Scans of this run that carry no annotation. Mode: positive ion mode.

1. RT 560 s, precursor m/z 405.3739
104.887 <12>
111.083 <19>
127.075 <10>
153.091 <100>
153.127 <15>
159.116 <11>
167.103 <27>
181.055 <11>
181.127 <35>
195.145 <17>
209.157 <10>
215.021 <12>
289.056 <11>
316.141 <17>
354.213 <15>
375.238 <14>
403.245 <14>
405.374 <33>

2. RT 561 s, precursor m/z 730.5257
95.088 <12>
184.076 <13>
237.071 <25>
239.095 <21>
294.136 <100>
295.136 <17>
299.112 <13>
391.283 <47>
477.323 <41>
478.327 <18>
560.257 <11>
562.259 <13>
589.516 <59>
590.522 <19>
591.555 <16>
727.390 <14>
728.512 <22>
730.523 <77>

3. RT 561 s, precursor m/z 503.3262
196.170 <7>
209.042 <9>
239.122 <7>
251.049 <100>
278.133 <5>
287.081 <7>
290.163 <9>
372.264 <10>
377.198 <21>
380.179 <9>
399.248 <15>
404.204 <8>
484.474 <5>
486.430 <7>
500.376 <7>
501.373 <6>
501.432 <9>
503.322 <11>

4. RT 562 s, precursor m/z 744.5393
125.056 <8>
137.095 <9>
137.132 <8>
147.109 <10>
153.062 <9>
163.112 <8>
173.121 <9>
184.077 <31>
308.155 <15>
321.191 <8>
341.107 <8>
600.493 <12>
601.522 <16>
602.532 <8>
632.401 <10>
632.444 <10>
742.520 <21>
744.539 <100>

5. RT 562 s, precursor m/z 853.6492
99.063 <17>
115.072 <17>
157.122 <15>
217.098 <20>
233.168 <17>
242.155 <27>
245.925 <15>
260.182 <15>
288.159 <39>
289.163 <25>
306.174 <27>
334.132 <15>
334.166 <87>
335.174 <29>
341.015 <14>
352.179 <100>
601.529 <15>
851.543 <20>

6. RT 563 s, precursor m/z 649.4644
139.075 <3>
153.041 <3>
190.124 <5>
213.075 <19>
245.120 <3>
286.151 <7>
294.132 <13>
304.153 <6>
365.191 <3>
407.211 <6>
535.326 <3>
536.321 <7>
537.337 <15>
538.340 <5>
589.435 <6>
590.456 <3>
647.444 <26>
649.464 <100>

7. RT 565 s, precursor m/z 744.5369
184.071 <9>
264.272 <6>
306.133 <4>
308.152 <19>
546.523 <6>
572.390 <16>
573.393 <4>
599.507 <4>
600.508 <6>
601.514 <4>
602.534 <4>
632.426 <5>
684.524 <20>
685.528 <8>
688.496 <4>
741.495 <3>
742.519 <19>
744.537 <100>

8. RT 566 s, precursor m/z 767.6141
157.122 <11>
184.074 <82>
184.115 <11>
215.163 <15>
272.131 <21>
290.134 <14>
308.152 <100>
311.158 <13>
312.161 <13>
381.386 <12>
396.775 <12>
402.252 <14>
456.341 <21>
477.314 <12>
666.534 <12>
706.623 <12>
764.539 <11>
765.474 <12>

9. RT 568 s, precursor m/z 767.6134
139.076 <11>
175.133 <11>
177.090 <11>
184.078 <29>
195.009 <13>
228.180 <11>
251.099 <11>
264.128 <11>
266.185 <14>
290.141 <29>
306.136 <18>
308.149 <100>
309.165 <16>
329.192 <12>
340.210 <14>
707.615 <13>
764.400 <11>
767.614 <30>

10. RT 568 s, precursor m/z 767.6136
117.092 <57>
120.968 <19>
171.120 <19>
175.132 <19>
178.088 <20>
184.075 <87>
233.183 <18>
244.132 <23>
251.085 <42>
262.142 <23>
290.137 <58>
291.136 <32>
306.135 <28>
308.149 <100>
322.211 <18>
474.319 <20>
622.488 <21>
767.613 <43>

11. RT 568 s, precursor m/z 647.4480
137.064 <7>
159.113 <7>
193.047 <11>
211.064 <25>
212.066 <16>
213.085 <10>
229.075 <8>
244.094 <7>
363.178 <8>
364.147 <7>
423.205 <13>
438.252 <9>
475.310 <19>
535.320 <29>
536.327 <11>
587.434 <38>
645.489 <7>
647.456 <100>

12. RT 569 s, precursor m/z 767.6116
115.073 <10>
133.113 <12>
157.120 <10>
164.010 <13>
165.061 <12>
184.073 <21>
211.063 <13>
233.179 <12>
251.092 <13>
272.141 <11>
280.149 <12>
290.139 <12>
308.151 <100>
309.144 <12>
367.170 <10>
603.482 <10>
603.509 <14>
767.611 <14>

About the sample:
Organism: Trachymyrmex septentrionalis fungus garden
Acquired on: maXis
Preparation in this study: Fungus garden extracted with DCM:MeOH 2:1; UPLC on Kinetex 1.7 um C18 column (50x2.1 mm) with maXis Q-TOF (Bruker) ESI MS/MS.
Extract: DCM:MeOH 2:1
Method: C18 UHPLC, maXis Q-TOF ESI
Material: fungus garden
Project: 20180213 NSF FGA metadata MassIVE
Tags: Fungus-growing Ants, Trachymyrmex septentrionalis
MassIVE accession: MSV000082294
